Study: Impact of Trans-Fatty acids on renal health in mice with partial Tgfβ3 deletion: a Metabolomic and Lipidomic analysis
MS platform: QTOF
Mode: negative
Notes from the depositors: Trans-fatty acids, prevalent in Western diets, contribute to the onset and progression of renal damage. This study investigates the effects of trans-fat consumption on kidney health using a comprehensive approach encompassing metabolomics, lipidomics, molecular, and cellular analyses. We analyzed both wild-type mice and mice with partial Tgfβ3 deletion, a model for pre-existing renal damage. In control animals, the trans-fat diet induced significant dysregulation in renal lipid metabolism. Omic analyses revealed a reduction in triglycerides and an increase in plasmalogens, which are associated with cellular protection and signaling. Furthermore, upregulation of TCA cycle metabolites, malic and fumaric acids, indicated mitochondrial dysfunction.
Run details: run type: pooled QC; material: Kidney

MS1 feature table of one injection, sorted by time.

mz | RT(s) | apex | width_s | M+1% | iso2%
426.968 | 929 | 1.7e3 | 172 | - | -
373.045 | 929 | 1.4e3 | 179 | - | -
938.529 | 929 | 9.2e2 | 17 | 64 | -
930.581 | 930 | 2.7e3 | 35 | 67 | -
893.453 | 930 | 2.1e3 | 19 | - | -
878.511 | 931 | 2.5e3 | 20 | 51 | -
888.468 | 931 | 2.3e3 | 20 | - | -
1014.555 | 931 | 2.1e3 | 14 | - | -
1014.058 | 931 | 9.3e2 | 10 | 82 | -
887.466 | 932 | 1.5e3 | 29 | - | -
74.991 | 932 | 9.9e2 | 41 | - | -
874.508 | 933 | 1.1e3 | 8 | 77 | -
1047.436 | 933 | 1.1e3 | 57 | - | -
882.521 | 933 | 1.0e3 | 10 | - | -
953.474 | 934 | 2.8e3 | 18 | 73 | -
944.491 | 934 | 1.1e3 | 27 | - | -
850.503 | 934 | 9.9e2 | 16 | - | -
1032.473 | 934 | 9.2e2 | 29 | 67 | -
852.515 | 934 | 9.1e2 | 14 | - | -
866.464 | 935 | 3.0e3 | 17 | 64 | -
898.491 | 935 | 2.2e3 | 20 | - | -
916.467 | 935 | 2.2e3 | 17 | - | -
473.283 | 935 | 2.0e3 | 210 | - | -
882.508 | 935 | 1.2e3 | 23 | 82 | -
864.513 | 936 | 2.5e3 | 24 | 52 | -
964.483 | 936 | 2.1e3 | 28 | - | -
880.519 | 936 | 2.0e3 | 25 | - | -
971.506 | 936 | 1.7e3 | 32 | - | -
874.517 | 936 | 1.4e3 | 14 | 64 | -
1534.086 | 936 | 9.8e2 | 10 | 86 | -
901.433 | 936 | 9.5e2 | 17 | - | -
283.264 | 936 | 9.4e2 | 37 | - | -
929.512 | 937 | 2.3e3 | 21 | 51 | -
303.233 | 937 | 1.8e3 | 21 | - | -
902.440 | 937 | 1.8e3 | 17 | 61 | 54
943.488 | 937 | 1.8e3 | 22 | - | -
1025.452 | 937 | 1.6e3 | 27 | 63 | -
876.513 | 937 | 1.6e3 | 22 | 58 | -
851.514 | 937 | 1.5e3 | 17 | - | -
948.507 | 937 | 1.3e3 | 29 | 60 | -
824.499 | 938 | 1.6e3 | 24 | 50 | 40
241.058 | 939 | 1.4e3 | 253 | - | -
965.487 | 939 | 1.4e3 | 35 | - | -
770.559 | 940 | 3.3e3 | 54 | - | -
928.514 | 940 | 2.9e3 | 22 | - | -
988.692 | 940 | 2.5e3 | 13 | 66 | -
979.450 | 941 | 3.2e3 | 27 | - | -
798.539 | 941 | 1.1e3 | 28 | - | -
313.078 | 942 | 1.9e3 | 190 | - | -
881.521 | 942 | 1.2e3 | 23 | - | -
970.500 | 943 | 2.8e3 | 35 | - | -
1048.442 | 943 | 1.7e3 | 32 | - | -
701.458 | 943 | 1.0e3 | 20 | - | -
166.042 | 943 | 9.7e2 | 35 | - | -
736.528 | 944 | 3.4e3 | 22 | 59 | -
240.061 | 944 | 2.4e3 | 211 | - | -
960.543 | 944 | 1.1e3 | 36 | - | -
777.473 | 945 | 2.4e3 | 20 | 59 | -
746.382 | 945 | 9.6e2 | 18 | - | -
1049.446 | 946 | 9.9e2 | 41 | - | -
904.557 | 947 | 2.6e3 | 16 | - | -
751.474 | 947 | 2.0e3 | 16 | 37 | -
1002.524 | 947 | 9.8e2 | 44 | - | -
727.457 | 948 | 1.8e3 | 21 | - | -
269.131 | 948 | 1.8e3 | 186 | - | -
967.557 | 948 | 1.4e3 | 70 | - | -
806.426 | 948 | 1.2e3 | 21 | - | -
761.577 | 949 | 3.3e3 | 13 | - | -
871.572 | 949 | 2.2e3 | 24 | - | -
796.397 | 949 | 1.3e3 | 22 | - | -
882.577 | 950 | 1.1e3 | 8 | - | -
847.567 | 950 | 1.0e3 | 34 | 80 | -
771.565 | 950 | 9.2e2 | 45 | - | -
941.537 | 950 | 9.2e2 | 29 | - | -
990.564 | 951 | 3.1e3 | 34 | - | -
762.570 | 951 | 2.3e3 | 10 | - | -
900.575 | 952 | 1.8e3 | 42 | - | -
1031.536 | 952 | 1.7e3 | 40 | 71 | -
735.476 | 952 | 1.1e3 | 12 | - | -
1008.536 | 953 | 1.3e3 | 68 | - | -
542.967 | 953 | 9.6e2 | 85 | - | -
809.609 | 954 | 3.7e3 | 51 | - | -
816.539 | 954 | 1.9e3 | 16 | - | -
1042.670 | 954 | 1.6e3 | 16 | 62 | -
636.557 | 955 | 3.3e3 | 12 | 44 | -
1000.519 | 955 | 1.6e3 | 46 | 73 | -
991.565 | 955 | 1.5e3 | 37 | - | -
820.563 | 955 | 1.3e3 | 48 | - | -
390.905 | 955 | 9.3e2 | 26 | - | -
904.568 | 956 | 2.2e3 | 27 | - | -
1007.538 | 956 | 1.5e3 | 46 | - | -
976.520 | 956 | 1.4e3 | 45 | - | -
851.574 | 957 | 1.3e3 | 21 | - | -
846.455 | 957 | 1.0e3 | 19 | - | -
845.452 | 957 | 9.2e2 | 10 | - | -
253.919 | 958 | 2.6e3 | 154 | - | -
966.562 | 958 | 2.2e3 | 51 | - | -
221.025 | 958 | 1.9e3 | 123 | - | -
799.547 | 958 | 1.1e3 | 27 | - | -
902.112 | 959 | 3.2e3 | 104 | - | -
57.951 | 960 | 1.0e3 | 29 | - | -
830.093 | 961 | 1.4e3 | 200 | - | -
816.596 | 961 | 1.0e3 | 24 | - | -
1036.993 | 961 | 9.3e2 | 151 | - | -
978.130 | 962 | 3.4e3 | 120 | 58 | -
704.554 | 962 | 1.0e3 | 33 | - | -
913.579 | 963 | 2.8e3 | 18 | - | -
818.586 | 963 | 2.4e3 | 40 | - | -
165.939 | 963 | 1.6e3 | 172 | - | -
801.473 | 963 | 1.6e3 | 11 | - | -
984.536 | 963 | 1.3e3 | 57 | - | -
775.475 | 963 | 1.0e3 | 9 | - | -
105.014 | 964 | 2.8e3 | 125 | - | -
718.539 | 964 | 2.4e3 | 16 | 53 | -
903.114 | 964 | 2.2e3 | 101 | - | -
905.111 | 964 | 1.1e3 | 108 | - | -
915.571 | 964 | 9.6e2 | 12 | - | -
297.047 | 965 | 2.0e3 | 207 | - | -
890.590 | 965 | 1.9e3 | 25 | 47 | -
962.140 | 965 | 1.3e3 | 122 | - | -
930.646 | 965 | 1.1e3 | 12 | - | -
1015.553 | 965 | 1.0e3 | 53 | - | -
869.566 | 965 | 9.8e2 | 9 | 75 | -
908.595 | 966 | 1.1e3 | 88 | - | -
68.996 | 966 | 1.1e3 | 17 | - | -
294.182 | 966 | 9.2e2 | 24 | - | -
904.112 | 967 | 1.8e3 | 113 | - | -
819.591 | 967 | 1.3e3 | 42 | - | -
968.558 | 967 | 1.2e3 | 67 | - | -
270.971 | 968 | 3.0e3 | 204 | - | -
889.579 | 968 | 2.6e3 | 21 | - | -
460.000 | 968 | 9.6e2 | 15 | - | -
907.586 | 969 | 2.6e3 | 30 | - | -
90.998 | 969 | 1.8e3 | 103 | - | -
974.565 | 969 | 1.3e3 | 43 | 73 | -
819.535 | 969 | 1.1e3 | 14 | - | -
356.030 | 970 | 9.2e2 | 9 | - | -
853.644 | 971 | 2.7e3 | 45 | - | -
163.924 | 971 | 2.0e3 | 181 | - | -
96.939 | 971 | 9.1e2 | 27 | - | -
1028.056 | 972 | 2.3e3 | 10 | 116 | -
739.495 | 972 | 2.2e3 | 18 | 61 | -
210.950 | 972 | 1.1e3 | 46 | - | -
851.565 | 973 | 1.1e3 | 65 | - | -
905.563 | 973 | 1.0e3 | 7 | - | -
871.610 | 974 | 2.7e3 | 20 | - | -
777.474 | 974 | 2.6e3 | 14 | 40 | -
796.398 | 974 | 1.5e3 | 17 | - | -
725.480 | 974 | 1.5e3 | 19 | 60 | -
758.419 | 974 | 1.2e3 | 25 | - | -
149.908 | 974 | 9.6e2 | 53 | - | -
281.007 | 975 | 2.7e3 | 42 | - | -
977.522 | 975 | 1.2e3 | 31 | - | -
806.426 | 975 | 1.1e3 | 13 | - | -
883.613 | 975 | 1.1e3 | 21 | - | -
782.426 | 976 | 3.5e3 | 17 | 48 | -
948.589 | 976 | 1.8e3 | 67 | - | -
187.941 | 976 | 1.0e3 | 59 | - | -
920.554 | 976 | 9.3e2 | 34 | - | -
762.369 | 977 | 2.9e3 | 22 | 50 | 83
768.448 | 977 | 1.2e3 | 18 | - | -
751.473 | 977 | 1.2e3 | 22 | - | -
218.868 | 977 | 1.0e3 | 35 | - | -
1152.761 | 978 | 2.9e3 | 12 | 70 | 30
775.399 | 978 | 1.0e3 | 19 | - | -
949.586 | 979 | 9.9e2 | 14 | - | -
542.966 | 979 | 9.7e2 | 51 | - | -
129.937 | 979 | 9.7e2 | 43 | - | -
826.640 | 980 | 2.2e3 | 14 | 67 | -
859.528 | 980 | 1.3e3 | 30 | - | -
872.612 | 981 | 1.3e3 | 28 | - | -
842.668 | 981 | 1.3e3 | 21 | 51 | -
936.526 | 981 | 1.2e3 | 43 | - | -
872.548 | 982 | 1.3e3 | 8 | - | -
908.518 | 982 | 9.4e2 | 15 | - | -
824.545 | 983 | 2.4e3 | 32 | 53 | -
948.165 | 983 | 1.1e3 | 118 | - | -
972.494 | 983 | 1.1e3 | 23 | - | -
860.543 | 984 | 3.1e3 | 17 | - | -
988.462 | 984 | 1.7e3 | 17 | 55 | -
904.506 | 984 | 1.7e3 | 19 | - | -
782.565 | 984 | 1.4e3 | 28 | - | -
964.137 | 984 | 1.0e3 | 122 | - | -
938.524 | 984 | 1.0e3 | 13 | - | -
920.473 | 985 | 3.6e3 | 16 | 48 | -
919.468 | 985 | 3.2e3 | 16 | - | -
978.510 | 985 | 2.0e3 | 25 | 64 | -
938.500 | 985 | 1.0e3 | 22 | - | -
1056.449 | 985 | 9.7e2 | 18 | - | -
176.979 | 985 | 9.5e2 | 25 | - | -
164.895 | 985 | 9.4e2 | 22 | - | -
828.094 | 986 | 2.1e3 | 182 | 75 | -
795.552 | 986 | 1.7e3 | 24 | - | -
987.456 | 986 | 1.2e3 | 18 | - | -
198.966 | 986 | 9.4e2 | 54 | - | -
905.499 | 987 | 1.2e3 | 21 | - | -
942.560 | 987 | 1.0e3 | 23 | - | -
1175.774 | 988 | 3.4e3 | 13 | 79 | 40
861.547 | 988 | 1.6e3 | 26 | - | -
874.474 | 988 | 9.4e2 | 18 | - | -
1002.707 | 989 | 1.2e3 | 11 | - | -
239.904 | 989 | 9.6e2 | 100 | - | -
859.590 | 990 | 2.8e3 | 41 | - | -
878.513 | 990 | 1.5e3 | 31 | - | -
117.930 | 990 | 1.1e3 | 203 | - | -
874.591 | 991 | 3.7e3 | 27 | 52 | -
796.557 | 991 | 1.1e3 | 24 | - | -
963.142 | 991 | 1.1e3 | 125 | - | -
662.572 | 992 | 1.9e3 | 14 | 62 | -
925.593 | 992 | 1.4e3 | 44 | - | -
150.009 | 992 | 9.5e2 | 12 | - | -
846.667 | 993 | 3.4e3 | 13 | 59 | 25
912.526 | 993 | 1.3e3 | 44 | - | -
730.573 | 993 | 1.2e3 | 48 | - | -
879.517 | 993 | 1.1e3 | 27 | - | -
895.467 | 994 | 3.5e3 | 16 | - | -
1032.449 | 994 | 1.1e3 | 14 | - | -
850.468 | 994 | 9.9e2 | 13 | - | -
956.512 | 994 | 9.3e2 | 20 | - | -
990.708 | 995 | 2.3e3 | 14 | 71 | -
848.541 | 995 | 1.2e3 | 25 | - | -
948.496 | 995 | 1.2e3 | 21 | 61 | -
888.535 | 995 | 1.1e3 | 11 | - | -
937.477 | 995 | 1.1e3 | 27 | - | -
924.590 | 996 | 2.6e3 | 39 | - | -
964.462 | 996 | 2.1e3 | 18 | 52 | 44
963.458 | 996 | 1.3e3 | 17 | - | -
881.503 | 996 | 1.2e3 | 20 | - | -
695.546 | 996 | 1.0e3 | 28 | - | -
890.479 | 996 | 9.8e2 | 16 | - | -
954.509 | 997 | 1.8e3 | 19 | 68 | -
852.656 | 997 | 1.8e3 | 13 | - | -
764.526 | 997 | 9.2e2 | 11 | - | -
880.511 | 998 | 1.6e3 | 18 | - | -
145.898 | 998 | 1.0e3 | 37 | - | -
1022.495 | 999 | 9.6e2 | 14 | - | -
888.468 | 999 | 9.1e2 | 28 | - | -
728.554 | 1000 | 3.2e3 | 32 | - | -
748.398 | 1000 | 1.9e3 | 16 | - | -
738.369 | 1000 | 1.7e3 | 15 | 44 | 62
844.601 | 1000 | 9.9e2 | 8 | - | -
872.559 | 1000 | 9.5e2 | 18 | - | -
729.474 | 1001 | 3.2e3 | 15 | 44 | -
926.571 | 1001 | 1.5e3 | 54 | - | -
1024.660 | 1001 | 1.3e3 | 14 | 67 | -
842.618 | 1001 | 1.1e3 | 59 | - | -
243.890 | 1002 | 1.4e3 | 204 | - | -
703.474 | 1002 | 1.3e3 | 15 | - | -
729.560 | 1003 | 1.3e3 | 31 | - | -
888.534 | 1003 | 9.4e2 | 4 | - | -
790.383 | 1004 | 3.1e3 | 22 | 49 | -
765.512 | 1004 | 2.5e3 | 19 | - | -
844.646 | 1005 | 3.1e3 | 13 | 51 | -
789.388 | 1005 | 2.2e3 | 23 | - | -
801.415 | 1005 | 1.5e3 | 20 | - | -
758.426 | 1005 | 1.0e3 | 15 | - | -
800.557 | 1006 | 1.6e3 | 29 | - | -
798.644 | 1006 | 1.5e3 | 13 | 58 | -
868.607 | 1006 | 1.4e3 | 31 | - | -
785.438 | 1007 | 1.0e3 | 12 | 79 | -
751.495 | 1008 | 1.7e3 | 13 | 54 | -
794.463 | 1008 | 1.6e3 | 18 | 57 | -
986.713 | 1009 | 1.5e3 | 12 | 64 | -
872.682 | 1009 | 1.4e3 | 16 | 77 | -
1168.791 | 1009 | 9.9e2 | 9 | - | -
688.588 | 1010 | 2.5e3 | 19 | - | -
949.593 | 1010 | 1.2e3 | 44 | - | -
1032.719 | 1011 | 3.6e3 | 14 | 69 | -
841.615 | 1012 | 3.4e3 | 65 | - | -
876.677 | 1012 | 2.3e3 | 14 | 63 | -
822.413 | 1012 | 1.7e3 | 21 | - | -
801.563 | 1012 | 1.3e3 | 29 | - | -
860.582 | 1012 | 1.0e3 | 22 | - | -
803.489 | 1013 | 2.3e3 | 20 | 56 | -
689.592 | 1013 | 1.3e3 | 17 | - | -
814.383 | 1013 | 1.1e3 | 9 | - | -
777.487 | 1014 | 1.3e3 | 20 | - | -
737.490 | 1015 | 1.6e3 | 13 | 63 | -
832.442 | 1015 | 1.2e3 | 19 | - | -
198.966 | 1015 | 9.3e2 | 54 | - | -
932.597 | 1016 | 1.8e3 | 41 | - | -
812.385 | 1016 | 1.2e3 | 17 | - | -
975.572 | 1016 | 1.2e3 | 41 | - | -
930.575 | 1016 | 1.1e3 | 20 | - | -
1178.777 | 1017 | 1.2e3 | 13 | - | -
1009.552 | 1018 | 1.1e3 | 40 | - | -
210.949 | 1018 | 1.1e3 | 61 | - | -
1036.562 | 1018 | 1.0e3 | 28 | - | -
316.948 | 1018 | 9.2e2 | 11 | - | -
769.621 | 1019 | 1.1e3 | 17 | - | -
902.600 | 1020 | 1.4e3 | 41 | - | -
965.617 | 1020 | 1.3e3 | 28 | 63 | -
969.100 | 1021 | 1.3e3 | 116 | - | -
933.601 | 1021 | 1.1e3 | 43 | - | -
1036.155 | 1022 | 1.9e3 | 172 | 88 | -
980.129 | 1022 | 1.2e3 | 149 | - | -
968.578 | 1023 | 2.0e3 | 41 | 62 | -
771.572 | 1023 | 1.7e3 | 28 | 74 | -
681.058 | 1023 | 1.5e3 | 119 | - | -
703.546 | 1023 | 1.2e3 | 18 | - | -
894.083 | 1024 | 1.1e3 | 69 | - | -
978.538 | 1024 | 1.0e3 | 38 | - | -
960.602 | 1025 | 2.2e3 | 18 | 58 | -
949.166 | 1025 | 9.6e2 | 106 | - | -
702.544 | 1026 | 2.8e3 | 18 | - | -
252.997 | 1026 | 1.9e3 | 114 | - | -
682.056 | 1026 | 1.3e3 | 119 | - | -
244.974 | 1026 | 9.1e2 | 14 | - | -
265.972 | 1027 | 2.1e3 | 392 | - | -
968.101 | 1027 | 1.8e3 | 95 | - | -
1023.182 | 1027 | 1.2e3 | 164 | - | -
162.839 | 1027 | 1.1e3 | 17 | - | -
196.969 | 1027 | 9.9e2 | 17 | - | -
947.176 | 1027 | 9.5e2 | 107 | - | -
770.569 | 1028 | 3.3e3 | 28 | - | -
1198.802 | 1029 | 1.5e3 | 12 | 81 | -
755.077 | 1029 | 1.5e3 | 284 | - | -
381.233 | 1032 | 1.1e3 | 45 | - | -
818.643 | 1033 | 2.0e3 | 29 | - | -
896.639 | 1033 | 1.1e3 | 12 | - | -
1069.634 | 1033 | 9.7e2 | 8 | - | -
816.611 | 1034 | 2.8e3 | 58 | - | -
1084.711 | 1034 | 1.8e3 | 14 | 58 | -
727.495 | 1034 | 1.4e3 | 15 | 62 | -
741.510 | 1035 | 2.6e3 | 16 | 38 | -
991.633 | 1035 | 1.3e3 | 47 | - | -
784.443 | 1036 | 3.4e3 | 16 | 48 | -
770.464 | 1036 | 1.2e3 | 15 | - | -
704.557 | 1036 | 1.1e3 | 19 | - | -
1019.733 | 1036 | 9.9e2 | 10 | - | -
882.617 | 1037 | 3.7e3 | 120 | - | -
847.653 | 1037 | 2.1e3 | 32 | 59 | -
925.650 | 1037 | 1.2e3 | 30 | - | -
527.446 | 1037 | 1.2e3 | 26 | - | -
1000.583 | 1037 | 1.2e3 | 53 | 87 | -
860.679 | 1037 | 1.1e3 | 19 | 59 | -
966.099 | 1039 | 2.5e3 | 19 | - | -
844.547 | 1039 | 2.4e3 | 20 | 59 | -
760.434 | 1039 | 1.5e3 | 18 | 54 | -
685.562 | 1039 | 1.4e3 | 25 | - | -
912.535 | 1039 | 9.2e2 | 18 | - | -
923.646 | 1040 | 3.7e3 | 41 | 66 | -
207.975 | 1040 | 1.2e3 | 146 | - | -
224.965 | 1041 | 3.4e3 | 198 | - | -
756.075 | 1041 | 1.3e3 | 276 | - | -
294.182 | 1041 | 1.0e3 | 44 | - | -
201.896 | 1041 | 9.9e2 | 124 | - | -
1337.868 | 1042 | 1.1e3 | 9 | - | -
356.030 | 1043 | 1.2e3 | 82 | - | -
1024.176 | 1044 | 1.1e3 | 175 | - | -
956.609 | 1045 | 1.9e3 | 15 | - | -
301.932 | 1046 | 1.1e3 | 56 | - | -
121.029 | 1046 | 9.2e2 | 11 | - | -
199.900 | 1047 | 2.5e3 | 175 | - | -
805.503 | 1047 | 9.8e2 | 10 | - | -
327.184 | 1048 | 1.3e3 | 363 | - | -
957.612 | 1048 | 9.9e2 | 14 | - | -
877.689 | 1049 | 9.4e2 | 16 | - | -
746.046 | 1049 | 9.3e2 | 29 | - | -
754.076 | 1051 | 2.2e3 | 323 | - | -
607.039 | 1051 | 1.7e3 | 96 | - | -
967.103 | 1051 | 1.5e3 | 120 | - | -
413.002 | 1051 | 1.1e3 | 64 | - | -
753.477 | 1052 | 3.5e3 | 12 | 49 | -
681.579 | 1052 | 3.0e3 | 13 | 45 | -
876.687 | 1052 | 2.6e3 | 27 | - | -
654.560 | 1052 | 2.4e3 | 14 | 44 | -
1040.125 | 1052 | 2.1e3 | 61 | 83 | -
328.957 | 1052 | 2.0e3 | 48 | - | -
746.525 | 1052 | 1.7e3 | 10 | 49 | 86
732.576 | 1052 | 1.4e3 | 13 | 52 | -
734.552 | 1052 | 1.1e3 | 9 | - | -
618.584 | 1053 | 1.4e3 | 11 | - | -
818.067 | 1053 | 1.1e3 | 50 | - | -
892.086 | 1053 | 1.1e3 | 85 | 76 | -
129.976 | 1053 | 1.0e3 | 11 | - | -
606.039 | 1054 | 3.0e3 | 121 | - | -
820.593 | 1054 | 9.6e2 | 35 | - | -
1042.121 | 1055 | 2.1e3 | 56 | - | -
1026.128 | 1055 | 1.4e3 | 58 | 79 | 108
796.559 | 1055 | 1.2e3 | 21 | - | -
256.934 | 1055 | 1.1e3 | 44 | - | -
1100.143 | 1055 | 9.8e2 | 31 | - | -
680.057 | 1056 | 2.7e3 | 120 | - | -
447.976 | 1056 | 2.1e3 | 55 | - | -
796.551 | 1056 | 1.3e3 | 8 | 54 | -
670.029 | 1056 | 1.2e3 | 51 | 68 | 61
429.047 | 1056 | 1.0e3 | 48 | - | -
890.692 | 1057 | 3.0e3 | 11 | 53 | -
1070.701 | 1057 | 2.1e3 | 12 | 64 | -
1022.180 | 1057 | 1.4e3 | 86 | - | -
258.916 | 1057 | 1.0e3 | 42 | - | -
744.048 | 1057 | 1.0e3 | 48 | - | -
596.010 | 1058 | 1.4e3 | 48 | - | -
1054.147 | 1058 | 1.2e3 | 185 | - | -
1021.194 | 1058 | 1.1e3 | 48 | - | -
1044.118 | 1058 | 1.0e3 | 32 | - | -
848.429 | 1059 | 2.7e3 | 11 | 53 | 58
803.505 | 1059 | 1.4e3 | 11 | 46 | -
340.985 | 1059 | 9.5e2 | 39 | - | -
